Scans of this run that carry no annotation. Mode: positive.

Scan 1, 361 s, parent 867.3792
[101.071: 13.88, 159.090: 13.64, 182.100: 13.39, 213.122: 13.39, 224.010: 16.03, 277.083: 12.92, 437.186: 52.88, 438.207: 21.53, 453.167: 100.00, 454.169: 36.13, 454.318: 12.92, 455.161: 27.03, 551.747: 13.16, 806.032: 15.08]

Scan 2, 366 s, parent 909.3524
[406.938: 15.73, 437.190: 100.00, 438.196: 42.63, 440.689: 14.04, 455.166: 15.98, 491.130: 20.09, 495.024: 13.56, 495.159: 34.38, 496.155: 14.28, 499.168: 19.37, 510.154: 14.04, 592.832: 13.81, 596.274: 13.81, 798.903: 15.73]

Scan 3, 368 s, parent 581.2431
[135.000: 9.52, 148.032: 10.00, 148.075: 9.68, 150.982: 10.63, 166.094: 10.79, 169.076: 8.73, 217.090: 8.41, 235.071: 11.43, 286.883: 9.84, 303.119: 8.41, 309.137: 10.79, 437.194: 100.00, 438.195: 39.67, 439.195: 9.36]

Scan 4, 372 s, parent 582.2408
[176.067: 12.45, 233.188: 13.55, 245.031: 10.67, 303.110: 19.56, 316.319: 12.00, 337.114: 13.55, 352.095: 10.22, 353.933: 10.44, 373.190: 10.00, 427.277: 11.55, 436.120: 12.00, 437.190: 100.00, 438.194: 27.34, 438.290: 17.11]

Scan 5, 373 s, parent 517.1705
[119.093: 14.45, 132.989: 19.52, 147.119: 13.01, 176.988: 17.59, 177.017: 11.57, 222.964: 13.98, 249.062: 16.38, 269.910: 17.11, 271.827: 11.80, 291.939: 15.42, 356.128: 13.73, 373.174: 12.52, 388.909: 12.29, 517.173: 100.00]

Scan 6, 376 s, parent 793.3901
[91.043: 11.30, 180.064: 9.88, 200.865: 9.39, 312.045: 10.19, 359.192: 9.71, 379.162: 9.39, 381.146: 10.03, 406.874: 9.39, 427.910: 11.15, 436.967: 11.30, 437.193: 100.00, 438.191: 27.86, 527.089: 8.92, 628.428: 9.08]

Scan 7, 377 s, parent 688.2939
[165.006: 5.14, 177.112: 7.57, 189.086: 4.19, 272.106: 4.41, 274.090: 4.34, 281.133: 4.63, 405.067: 4.63, 430.100: 4.48, 437.192: 100.00, 437.919: 4.19, 438.060: 4.48, 438.195: 32.76, 439.202: 11.98, 465.805: 4.11]

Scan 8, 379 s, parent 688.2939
[123.991: 9.77, 160.107: 8.87, 178.106: 10.38, 182.892: 9.92, 238.187: 7.52, 240.854: 7.67, 256.008: 8.87, 271.172: 9.47, 274.090: 7.67, 278.106: 10.83, 437.193: 100.00, 438.192: 39.09, 438.289: 9.63, 565.148: 7.97]

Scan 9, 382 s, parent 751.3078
[119.084: 3.97, 149.069: 3.90, 286.920: 3.40, 290.213: 3.46, 337.104: 100.00, 337.200: 3.71, 338.106: 20.47, 339.106: 4.16, 391.347: 4.09, 437.193: 89.31, 438.196: 25.68, 439.204: 11.27, 529.168: 4.60, 596.929: 3.53]

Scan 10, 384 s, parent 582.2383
[140.141: 11.92, 164.917: 12.70, 166.086: 12.30, 167.050: 10.19, 168.033: 12.30, 242.037: 9.81, 274.182: 10.96, 286.913: 10.96, 311.097: 12.12, 437.191: 100.00, 445.036: 11.73, 450.816: 12.50, 494.158: 10.77, 495.237: 11.35]

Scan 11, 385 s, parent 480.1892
[164.070: 11.42, 165.031: 12.46, 211.043: 14.18, 272.066: 11.94, 275.004: 19.20, 338.108: 16.78, 339.321: 11.07, 351.038: 47.75, 351.086: 11.42, 352.042: 14.71, 353.005: 10.90, 407.102: 100.00, 408.101: 12.29, 463.245: 11.24]

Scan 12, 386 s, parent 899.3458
[129.066: 12.30, 196.862: 12.30, 235.129: 10.19, 282.139: 15.97, 365.100: 11.54, 368.843: 11.92, 402.706: 10.19, 431.201: 11.92, 437.189: 100.00, 437.257: 11.54, 438.205: 19.62, 442.971: 11.73, 684.834: 12.30, 809.020: 11.54]

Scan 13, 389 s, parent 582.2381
[62.008: 11.58, 121.073: 10.36, 167.041: 12.19, 171.067: 13.21, 272.283: 11.18, 304.114: 16.47, 324.159: 12.81, 431.102: 11.58, 436.805: 10.97, 437.190: 100.00, 437.240: 11.38, 438.190: 24.79, 438.260: 11.18, 481.182: 13.82]

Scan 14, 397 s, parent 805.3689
[154.916: 10.64, 185.073: 9.52, 204.044: 8.87, 357.069: 10.00, 391.165: 9.68, 419.953: 8.55, 437.120: 11.45, 437.192: 100.00, 437.290: 10.32, 438.194: 32.25, 495.812: 9.03, 518.028: 9.36, 618.124: 10.00, 640.711: 10.32]

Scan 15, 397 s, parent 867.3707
[135.002: 12.04, 136.074: 12.95, 196.960: 11.13, 325.915: 12.77, 355.160: 11.32, 424.773: 11.86, 437.193: 17.15, 438.195: 18.07, 451.847: 12.41, 453.163: 100.00, 453.227: 19.53, 454.169: 12.77, 625.983: 11.50, 694.895: 11.32]

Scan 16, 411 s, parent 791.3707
[106.051: 8.71, 164.117: 6.93, 272.739: 8.08, 294.997: 7.76, 369.948: 6.51, 397.209: 7.45, 407.182: 100.00, 407.255: 12.27, 407.998: 6.40, 408.185: 32.64, 414.015: 6.71, 426.800: 7.14, 605.548: 9.86, 638.826: 7.66]

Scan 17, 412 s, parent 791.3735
[135.005: 13.09, 137.945: 9.72, 197.200: 8.91, 221.115: 7.42, 266.252: 7.56, 314.875: 7.02, 361.172: 7.82, 393.292: 9.99, 407.184: 100.00, 408.180: 44.53, 409.181: 14.84, 452.909: 7.15, 488.127: 8.91, 756.968: 7.69]

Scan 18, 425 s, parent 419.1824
[100.993: 10.23, 119.086: 8.29, 133.063: 9.17, 140.997: 9.70, 146.989: 12.52, 149.027: 7.23, 221.051: 9.00, 247.968: 9.00, 296.142: 8.11, 298.308: 8.11, 316.938: 9.70, 340.032: 7.41, 348.319: 7.41, 419.182: 100.00]

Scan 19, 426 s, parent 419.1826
[111.046: 9.52, 125.093: 12.13, 137.908: 7.65, 211.144: 10.82, 215.039: 8.40, 230.971: 9.52, 268.051: 8.21, 285.112: 11.76, 305.079: 10.45, 336.180: 10.82, 361.149: 12.68, 361.195: 12.31, 394.254: 11.94, 419.182: 100.00]

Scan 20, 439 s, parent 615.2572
[152.010: 10.63, 196.862: 12.13, 201.951: 11.57, 220.979: 11.57, 247.201: 13.62, 297.889: 10.63, 301.136: 12.68, 336.136: 10.26, 337.103: 100.00, 338.110: 33.96, 339.003: 15.11, 352.826: 11.38, 395.969: 12.13, 437.137: 11.57]

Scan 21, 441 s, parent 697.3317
[159.000: 12.79, 241.039: 13.88, 244.879: 13.01, 245.928: 16.27, 276.944: 12.37, 301.140: 32.10, 302.137: 22.34, 349.129: 13.45, 419.181: 100.00, 420.184: 54.44, 488.914: 14.75, 625.178: 13.67, 693.478: 17.79, 694.483: 14.54]

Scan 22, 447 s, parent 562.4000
[134.014: 42.70, 168.039: 36.83, 233.085: 31.00, 280.016: 39.75, 280.875: 41.51, 297.975: 37.43, 301.133: 30.40, 319.157: 33.90, 363.181: 30.40, 395.056: 29.23, 419.187: 39.16, 419.236: 29.23, 420.193: 29.23, 562.403: 100.00]

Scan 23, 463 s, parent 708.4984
[131.071: 22.73, 134.021: 23.15, 162.043: 25.22, 216.932: 21.08, 256.817: 19.84, 285.035: 20.25, 286.850: 19.84, 301.147: 24.38, 337.278: 20.67, 369.864: 19.84, 457.183: 26.85, 521.105: 24.38, 652.586: 20.25, 708.497: 100.00]

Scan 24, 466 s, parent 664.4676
[136.002: 24.18, 146.062: 19.54, 164.926: 18.87, 196.865: 18.21, 204.059: 22.19, 226.950: 18.55, 256.957: 19.20, 265.140: 20.20, 270.972: 17.88, 277.093: 19.87, 288.924: 19.20, 462.879: 18.55, 595.968: 19.87, 664.470: 100.00]

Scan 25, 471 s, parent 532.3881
[164.927: 7.47, 176.064: 7.69, 209.050: 6.11, 210.962: 6.67, 267.193: 7.01, 270.305: 6.22, 303.020: 7.13, 307.079: 8.49, 334.236: 6.33, 349.182: 6.90, 447.228: 7.13, 472.094: 6.22, 518.924: 6.79, 532.387: 100.00]

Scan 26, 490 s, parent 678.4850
[176.072: 24.02, 223.148: 26.64, 224.013: 23.15, 303.107: 24.02, 309.131: 23.15, 335.878: 25.77, 337.099: 26.22, 353.036: 21.84, 355.877: 22.72, 360.799: 25.33, 395.871: 25.33, 464.026: 32.33, 518.092: 20.10, 678.484: 100.00]

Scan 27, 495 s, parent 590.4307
[129.053: 21.43, 132.987: 21.43, 135.002: 23.01, 162.904: 20.64, 260.951: 21.43, 294.240: 23.01, 321.156: 21.43, 327.216: 25.00, 337.105: 76.21, 338.102: 30.16, 339.798: 21.82, 500.667: 20.64, 587.699: 21.43, 590.437: 100.00]

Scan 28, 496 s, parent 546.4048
[130.023: 18.34, 134.016: 19.72, 135.003: 24.22, 219.233: 22.82, 224.015: 18.68, 257.945: 19.72, 292.915: 20.06, 359.184: 20.76, 361.932: 20.06, 378.342: 18.34, 428.761: 19.72, 447.034: 17.64, 529.273: 23.87, 546.405: 100.00]

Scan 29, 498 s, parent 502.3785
[80.949: 9.78, 135.005: 7.80, 137.057: 7.46, 175.015: 17.25, 217.061: 8.46, 242.851: 7.46, 282.109: 7.96, 328.822: 7.30, 359.252: 12.77, 389.073: 12.27, 436.244: 8.95, 466.341: 8.95, 476.137: 8.79, 502.378: 100.00]

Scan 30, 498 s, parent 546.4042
[119.084: 18.54, 152.003: 13.84, 164.930: 14.63, 167.045: 18.27, 195.976: 16.71, 204.934: 13.05, 220.956: 14.09, 230.123: 13.84, 294.124: 15.15, 338.166: 20.10, 450.846: 15.40, 458.727: 15.92, 534.716: 13.57, 546.402: 100.00]

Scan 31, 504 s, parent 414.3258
[80.945: 19.89, 101.061: 18.11, 142.944: 13.65, 203.029: 15.73, 207.120: 17.81, 217.101: 16.32, 218.951: 13.65, 234.136: 14.54, 245.140: 16.62, 274.192: 14.54, 331.224: 15.73, 333.212: 15.13, 394.097: 13.35, 414.323: 100.00]

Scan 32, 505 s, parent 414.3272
[82.941: 17.59, 91.052: 30.78, 119.083: 24.18, 123.078: 15.02, 142.949: 25.66, 142.972: 16.12, 153.058: 19.42, 233.024: 24.92, 243.025: 20.88, 315.959: 21.26, 317.764: 23.83, 338.415: 16.12, 412.297: 17.59, 414.330: 100.00]

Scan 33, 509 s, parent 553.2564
[120.091: 8.17, 133.063: 7.53, 134.100: 7.39, 135.005: 15.05, 150.012: 9.08, 175.029: 7.65, 223.896: 7.78, 225.998: 9.73, 272.949: 6.87, 281.825: 7.91, 413.173: 7.78, 419.179: 11.41, 535.281: 7.65, 553.256: 100.00]

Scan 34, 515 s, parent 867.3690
[176.064: 14.71, 220.108: 13.79, 226.100: 15.86, 230.250: 14.26, 337.107: 14.26, 411.841: 14.03, 422.932: 13.56, 446.051: 13.79, 461.955: 15.17, 553.251: 100.00, 553.363: 14.71, 554.253: 37.01, 555.264: 20.23, 571.228: 13.10]

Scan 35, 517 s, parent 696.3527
[165.115: 14.81, 166.096: 18.99, 525.177: 15.67, 526.191: 13.06, 553.253: 36.94, 554.256: 38.67, 581.244: 41.28, 582.250: 32.40, 583.243: 13.42, 637.303: 100.00, 638.311: 38.67, 659.286: 90.92, 659.724: 12.72, 693.312: 20.39]

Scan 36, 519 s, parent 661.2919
[89.058: 3.18, 119.093: 2.72, 128.956: 4.68, 133.101: 2.80, 135.000: 2.80, 257.231: 3.34, 391.159: 3.64, 450.770: 3.43, 569.675: 2.59, 633.561: 2.68, 659.286: 100.00, 659.388: 3.18, 659.465: 2.97, 661.292: 19.70]

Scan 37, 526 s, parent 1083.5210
[73.905: 10.27, 135.002: 17.98, 162.058: 9.22, 168.034: 10.88, 178.088: 12.08, 268.961: 8.76, 394.772: 11.93, 553.253: 100.00, 553.354: 11.18, 554.259: 19.79, 555.258: 18.73, 716.995: 8.61, 850.719: 8.91, 855.695: 8.46]

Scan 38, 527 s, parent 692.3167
[135.000: 22.87, 166.091: 23.90, 226.953: 20.48, 256.823: 26.97, 299.195: 20.14, 300.979: 21.50, 308.869: 21.50, 318.902: 20.48, 338.108: 20.82, 375.059: 19.79, 520.362: 20.48, 553.256: 30.36, 690.481: 19.45, 692.315: 100.00]

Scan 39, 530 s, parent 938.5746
[48.980: 11.40, 178.087: 11.88, 190.014: 10.27, 213.098: 13.65, 221.182: 16.70, 236.163: 14.61, 240.093: 9.79, 250.174: 22.31, 368.221: 9.79, 407.299: 10.75, 541.151: 9.95, 553.256: 100.00, 554.264: 32.28, 597.862: 10.11]

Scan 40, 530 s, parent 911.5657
[216.923: 19.73, 226.955: 13.83, 262.963: 17.69, 297.285: 14.73, 303.020: 13.83, 330.037: 13.61, 385.025: 13.61, 519.241: 14.28, 553.255: 100.00, 553.323: 13.61, 554.256: 44.68, 556.383: 13.61, 569.234: 14.06, 641.939: 14.06]

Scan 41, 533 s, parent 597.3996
[89.060: 7.70, 107.096: 8.57, 163.110: 11.43, 176.085: 8.33, 184.889: 7.33, 191.871: 10.06, 219.174: 100.00, 220.177: 30.18, 225.088: 8.07, 242.093: 9.31, 244.107: 7.70, 301.209: 7.82, 306.142: 7.08, 339.124: 7.20]

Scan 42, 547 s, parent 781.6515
[140.144: 5.30, 176.072: 5.39, 191.929: 4.71, 215.176: 5.30, 217.931: 4.88, 226.961: 6.23, 302.847: 6.40, 381.295: 10.02, 385.236: 13.38, 423.345: 100.00, 423.809: 7.49, 424.348: 19.62, 425.351: 6.99, 693.984: 6.15]

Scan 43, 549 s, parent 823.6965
[84.082: 9.42, 177.112: 8.95, 184.075: 15.82, 200.952: 9.91, 206.902: 9.75, 235.013: 9.91, 343.745: 8.78, 364.869: 9.27, 423.343: 100.00, 424.347: 25.88, 424.409: 8.47, 425.344: 13.90, 619.613: 15.65, 765.586: 12.14]

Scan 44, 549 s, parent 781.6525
[139.852: 13.61, 185.075: 15.41, 245.844: 13.61, 354.838: 13.39, 372.740: 13.17, 385.235: 30.81, 398.088: 14.51, 421.292: 13.17, 422.679: 14.06, 423.271: 14.06, 423.347: 100.00, 423.394: 12.50, 424.348: 34.16, 522.640: 14.95]

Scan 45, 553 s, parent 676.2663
[80.947: 14.67, 184.888: 18.18, 265.020: 14.26, 338.107: 13.02, 346.326: 12.60, 387.166: 13.85, 390.891: 12.60, 407.140: 87.62, 408.144: 47.53, 423.341: 13.23, 503.312: 13.43, 587.775: 14.05, 656.289: 15.29, 676.266: 100.00]

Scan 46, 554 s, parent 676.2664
[192.146: 15.96, 193.079: 15.96, 194.088: 14.08, 196.862: 16.66, 244.080: 13.85, 279.727: 12.91, 394.977: 13.38, 407.141: 100.00, 408.146: 21.35, 425.167: 14.08, 543.141: 12.91, 544.811: 14.55, 644.864: 15.25, 676.264: 66.88]

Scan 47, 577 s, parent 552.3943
[89.059: 11.33, 124.124: 14.37, 166.091: 12.95, 177.111: 12.76, 184.900: 12.15, 228.876: 12.55, 299.346: 13.77, 346.796: 10.32, 378.214: 12.76, 411.801: 10.93, 413.218: 12.55, 417.025: 10.53, 428.305: 10.53, 550.629: 100.00]

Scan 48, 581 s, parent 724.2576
[100.114: 10.97, 101.074: 11.15, 102.067: 32.06, 213.165: 14.47, 241.191: 17.25, 245.165: 13.24, 337.106: 17.42, 565.249: 11.67, 566.241: 11.85, 683.231: 100.00, 684.231: 35.18, 685.233: 49.29, 686.231: 12.55, 687.233: 15.33]

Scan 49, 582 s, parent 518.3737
[90.978: 6.08, 176.065: 6.25, 211.035: 6.16, 249.067: 22.22, 305.130: 33.33, 306.129: 12.07, 361.193: 100.00, 362.195: 15.54, 363.190: 8.07, 417.253: 25.00, 417.307: 6.16, 418.259: 9.46, 473.310: 8.16, 474.320: 9.29]

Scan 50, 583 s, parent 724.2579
[241.191: 13.02, 264.985: 13.59, 337.099: 14.34, 404.823: 12.45, 495.284: 12.83, 496.305: 14.72, 628.522: 12.45, 667.193: 13.02, 683.231: 100.00, 683.320: 13.02, 684.233: 43.58, 685.230: 55.08, 686.229: 16.60, 687.226: 13.96]

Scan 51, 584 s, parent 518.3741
[175.026: 8.83, 224.066: 8.42, 242.847: 9.92, 300.813: 9.51, 305.131: 42.65, 361.191: 100.00, 361.253: 9.51, 362.197: 22.28, 363.200: 26.37, 401.212: 8.42, 417.251: 64.40, 418.260: 17.11, 473.320: 26.10, 474.317: 18.35]

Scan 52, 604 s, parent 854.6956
[100.132: 15.23, 184.074: 100.00, 185.070: 15.67, 185.089: 14.58, 190.963: 14.79, 194.108: 17.44, 207.990: 13.02, 217.925: 13.46, 233.031: 14.79, 252.133: 13.46, 514.658: 13.46, 629.509: 18.10, 852.685: 13.02, 854.708: 30.47]

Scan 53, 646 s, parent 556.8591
[132.985: 100.00, 181.075: 87.30, 184.889: 76.07, 220.061: 83.11, 256.195: 85.94, 260.920: 78.86, 291.134: 81.69, 295.893: 76.07, 315.866: 88.72, 323.912: 76.07, 333.005: 78.86, 347.036: 88.72, 415.670: 76.07, 553.536: 90.14]

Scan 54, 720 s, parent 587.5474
[80.946: 14.77, 95.089: 15.00, 135.104: 13.87, 150.012: 12.50, 198.864: 23.41, 216.921: 35.91, 218.920: 12.95, 226.851: 14.77, 226.948: 17.04, 271.021: 12.73, 284.900: 13.64, 336.920: 13.40, 585.537: 21.36, 587.548: 100.00]

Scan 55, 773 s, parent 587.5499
[82.946: 15.31, 135.008: 17.86, 158.968: 14.54, 176.069: 24.49, 202.970: 15.82, 216.919: 30.62, 226.957: 24.49, 244.928: 15.56, 265.101: 16.32, 288.951: 17.35, 308.987: 14.28, 326.901: 14.79, 340.161: 14.79, 587.549: 100.00]

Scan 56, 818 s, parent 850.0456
[86.095: 15.42, 120.085: 28.12, 136.072: 17.00, 231.101: 15.20, 265.114: 13.83, 294.857: 13.83, 366.100: 17.92, 415.236: 14.73, 510.670: 18.37, 653.372: 13.38, 687.505: 16.10, 795.361: 17.46, 807.998: 100.00, 809.000: 22.00]

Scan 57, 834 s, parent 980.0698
[135.007: 11.02, 176.069: 11.61, 281.111: 13.18, 359.198: 12.99, 561.298: 14.17, 790.557: 10.83, 795.669: 10.04, 854.821: 10.63, 858.387: 11.81, 869.512: 11.22, 875.637: 10.83, 922.008: 100.00, 923.015: 26.37, 940.032: 11.02]

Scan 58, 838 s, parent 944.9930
[306.246: 25.42, 366.126: 27.67, 370.946: 22.60, 587.871: 38.96, 617.822: 29.94, 738.793: 32.76, 740.339: 31.05, 740.713: 33.89, 777.660: 32.19, 791.569: 25.42, 801.910: 28.80, 872.152: 24.85, 927.397: 23.16, 944.995: 100.00]

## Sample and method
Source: Homo sapiens
Mass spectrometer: maXis
Study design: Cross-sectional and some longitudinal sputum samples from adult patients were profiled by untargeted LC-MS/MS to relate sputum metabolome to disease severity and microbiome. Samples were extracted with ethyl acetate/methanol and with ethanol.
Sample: material: mouth rinse; method: C18 reversed-phase, positive ESI, maXis qTOF
Project: Cross Sectional CF Sputum Samples
Keywords: cystic fibrosis, sputum
MassIVE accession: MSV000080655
